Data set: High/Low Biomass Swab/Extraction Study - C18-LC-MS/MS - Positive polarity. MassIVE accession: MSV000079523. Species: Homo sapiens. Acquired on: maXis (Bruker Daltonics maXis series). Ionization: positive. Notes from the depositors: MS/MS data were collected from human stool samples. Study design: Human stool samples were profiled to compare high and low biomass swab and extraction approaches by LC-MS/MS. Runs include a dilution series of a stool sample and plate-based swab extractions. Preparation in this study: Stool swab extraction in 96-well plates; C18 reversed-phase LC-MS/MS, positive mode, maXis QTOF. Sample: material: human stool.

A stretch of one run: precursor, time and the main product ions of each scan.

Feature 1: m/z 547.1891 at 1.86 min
95.086 16
233.072 23
249.053 18
285.128 18
337.102 100
337.155 20
338.112 19
373.073 23
380.223 17
386.998 17
405.403 18
448.113 17
524.509 18
527.514 27

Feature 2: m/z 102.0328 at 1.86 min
79.018 100
79.045 5
80.031 18
82.021 19
84.961 16
88.024 95
88.065 3
88.918 13
89.023 9
89.886 11
97.013 16
97.029 48
100.031 17
100.084 3

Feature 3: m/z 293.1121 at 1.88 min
99.081 54
130.160 80
136.074 100
167.081 55
182.081 63
196.995 71
197.936 52
201.005 54
202.927 68
210.107 75
217.194 54
270.051 62
273.121 52
293.109 56

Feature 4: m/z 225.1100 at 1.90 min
105.033 32
111.084 28
135.032 38
142.092 35
143.101 38
143.997 61
149.097 31
177.021 31
178.997 34
179.043 36
184.973 35
207.135 28
215.055 31
225.110 100

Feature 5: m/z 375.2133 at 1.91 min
137.061 48
149.060 77
172.143 52
195.035 46
229.070 48
237.061 45
245.078 49
258.079 75
261.111 48
287.199 71
316.225 54
347.191 57
359.021 51
375.212 100

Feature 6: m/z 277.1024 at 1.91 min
89.059 59
134.940 64
147.033 69
149.025 56
197.059 67
205.085 57
212.027 58
215.099 70
219.055 87
219.144 71
235.979 100
242.056 62
257.807 76
272.951 57

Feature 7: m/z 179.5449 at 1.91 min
126.043 56
127.087 71
137.098 59
139.983 58
149.034 44
149.051 45
150.038 50
151.055 45
156.078 49
167.041 100
168.041 60
169.058 53
173.049 49
173.083 62

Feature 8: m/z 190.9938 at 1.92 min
102.049 19
112.993 18
115.997 18
130.087 38
131.091 19
134.015 23
136.943 19
139.984 29
149.946 19
149.967 30
150.970 20
167.978 100
176.968 21
185.084 21

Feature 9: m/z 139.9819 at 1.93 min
97.067 21
97.960 26
98.955 61
98.984 49
100.994 40
111.966 25
112.078 26
121.970 31
122.970 22
126.045 54
126.968 31
128.021 24
128.986 22
139.982 100

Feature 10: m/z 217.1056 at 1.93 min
84.958 22
102.025 26
135.951 26
155.003 24
157.046 22
181.081 23
182.061 28
186.040 27
194.891 26
195.048 28
201.110 22
204.039 26
212.949 22
217.104 100

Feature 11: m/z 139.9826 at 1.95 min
82.024 46
95.061 45
97.989 37
98.013 55
98.066 43
101.007 39
113.963 56
115.971 35
117.044 51
121.974 46
123.081 67
126.959 36
138.048 49
139.983 100

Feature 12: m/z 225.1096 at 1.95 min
104.051 39
105.070 28
120.083 30
123.041 32
129.031 30
151.075 28
162.011 34
165.054 30
167.071 28
184.967 38
197.006 31
207.058 31
207.094 28
225.110 100
